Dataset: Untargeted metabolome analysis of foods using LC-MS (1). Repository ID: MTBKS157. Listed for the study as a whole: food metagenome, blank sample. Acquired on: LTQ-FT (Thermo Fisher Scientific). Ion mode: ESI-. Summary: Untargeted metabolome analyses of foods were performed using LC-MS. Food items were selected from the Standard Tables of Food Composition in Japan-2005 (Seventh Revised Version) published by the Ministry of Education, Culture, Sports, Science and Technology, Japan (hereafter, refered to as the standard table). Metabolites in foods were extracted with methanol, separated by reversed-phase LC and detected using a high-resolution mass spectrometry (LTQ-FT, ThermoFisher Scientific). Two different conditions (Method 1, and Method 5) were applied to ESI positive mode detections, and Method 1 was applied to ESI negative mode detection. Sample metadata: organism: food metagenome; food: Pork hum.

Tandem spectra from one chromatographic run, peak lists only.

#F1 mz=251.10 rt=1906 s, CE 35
strong (>30%): 221.17
weak (<5%): 204.99

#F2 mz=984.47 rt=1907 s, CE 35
strong (>30%): 940.48
medium (5-30%): 966.43 922.46 865.49
weak (<5%): 853.44 535.31 909.44

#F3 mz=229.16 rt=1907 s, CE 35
strong (>30%): 185.12 130.02

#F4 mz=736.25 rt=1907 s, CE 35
strong (>30%): 719.38 718.26
weak (<5%): 700.30 701.32 707.26 485.22 486.16 569.32 570.31

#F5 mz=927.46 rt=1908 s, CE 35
strong (>30%): 883.45
medium (5-30%): 909.55 865.55 727.46 771.42 796.50
weak (<5%): 908.87 885.45 910.61 841.48

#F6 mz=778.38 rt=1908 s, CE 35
strong (>30%): 734.46
medium (5-30%): 760.37 704.46 748.48 691.49 585.39 629.46 647.46 690.41 747.49

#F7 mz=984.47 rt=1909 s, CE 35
strong (>30%): 940.47
medium (5-30%): 966.48 922.47 853.45
weak (<5%): 865.47 909.42 535.26

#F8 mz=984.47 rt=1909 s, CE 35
strong (>30%): 940.52 941.51
medium (5-30%): 966.47 967.50 922.46 923.51
weak (<5%): 853.53 865.44 535.32 909.51

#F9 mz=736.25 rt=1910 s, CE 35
strong (>30%): 718.24
medium (5-30%): 700.31
weak (<5%): 706.26 485.27 688.38 458.33 569.36

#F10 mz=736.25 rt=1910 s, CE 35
strong (>30%): 719.31 718.34
medium (5-30%): 701.33
weak (<5%): 707.44 570.26 486.31 458.25 689.36

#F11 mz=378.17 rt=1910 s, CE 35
strong (>30%): 263.17 262.24
medium (5-30%): 334.20 360.27
weak (<5%): 132.05 332.09

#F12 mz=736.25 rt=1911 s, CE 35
strong (>30%): 718.26
medium (5-30%): 700.27
weak (<5%): 706.34 485.18 688.24 569.25 458.20

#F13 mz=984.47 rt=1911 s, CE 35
strong (>30%): 940.50 941.48
medium (5-30%): 966.45 967.48 922.46 923.46
weak (<5%): 853.45 865.52 535.38 909.51

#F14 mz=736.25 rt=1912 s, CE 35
strong (>30%): 718.29 719.28
medium (5-30%): 700.30
weak (<5%): 706.27 701.28 569.23 485.23 458.21 688.33

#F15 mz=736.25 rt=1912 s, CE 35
strong (>30%): 719.30 720.38
medium (5-30%): 701.24
weak (<5%): 702.25 707.37 708.37 689.33 486.26

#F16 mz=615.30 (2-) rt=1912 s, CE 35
strong (>30%): 597.37 468.34
medium (5-30%): 579.33
weak (<5%): 450.35

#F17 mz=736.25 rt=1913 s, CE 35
strong (>30%): 718.28
medium (5-30%): 700.31
weak (<5%): 706.28 688.33 569.26 485.22 458.27

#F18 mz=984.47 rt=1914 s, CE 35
strong (>30%): 940.50 941.50
medium (5-30%): 966.49 967.45 922.41 923.50
weak (<5%): 853.42 865.44 535.35 909.47

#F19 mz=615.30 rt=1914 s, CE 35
strong (>30%): 597.34 468.32
medium (5-30%): 579.32
weak (<5%): 450.25

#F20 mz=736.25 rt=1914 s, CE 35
strong (>30%): 720.29 719.23
medium (5-30%): 702.25
weak (<5%): 701.26 690.43 487.17 708.41 689.56

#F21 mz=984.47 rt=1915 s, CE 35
strong (>30%): 941.45 942.48
medium (5-30%): 967.48 923.49 968.46 924.53
weak (<5%): 854.54 866.27 536.38 910.59

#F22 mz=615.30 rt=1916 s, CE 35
strong (>30%): 597.40 468.32
medium (5-30%): 579.35
weak (<5%): 450.26

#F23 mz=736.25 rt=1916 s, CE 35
strong (>30%): 719.29 720.29
medium (5-30%): 702.29 701.30
weak (<5%): 707.36 708.31 690.40 486.32 570.37

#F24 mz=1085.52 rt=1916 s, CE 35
strong (>30%): 1041.48
medium (5-30%): 1067.45 1023.52 997.54
weak (<5%): 1063.16 966.53 1011.53 1010.55 1055.36 979.53

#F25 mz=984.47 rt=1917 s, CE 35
strong (>30%): 941.50 942.53
medium (5-30%): 967.47 923.44 968.53 940.72 924.48 854.49
weak (<5%): 866.47 535.28

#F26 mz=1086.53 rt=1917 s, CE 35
strong (>30%): 1042.47 1041.57
medium (5-30%): 1068.47 1024.54 1023.59 1067.46 998.58 997.56 1063.70
weak (<5%): 1011.52

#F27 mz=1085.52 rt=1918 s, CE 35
strong (>30%): 1041.49
medium (5-30%): 1023.45 1067.47 997.60
weak (<5%): 1062.87 966.56 1010.45 723.40 1011.55 535.34

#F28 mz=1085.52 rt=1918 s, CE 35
strong (>30%): 1041.55 1042.51
medium (5-30%): 1067.49 1023.44 1024.51 1068.50 997.48
weak (<5%): 998.57 1055.33 1011.51

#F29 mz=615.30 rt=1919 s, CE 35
strong (>30%): 597.39 598.37 468.33
medium (5-30%): 579.38 469.36
weak (<5%): 580.46 450.29

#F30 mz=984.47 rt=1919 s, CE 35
strong (>30%): 941.44 942.51
medium (5-30%): 967.51 923.44 968.48 924.46
weak (<5%): 910.46 854.59 866.57 536.38
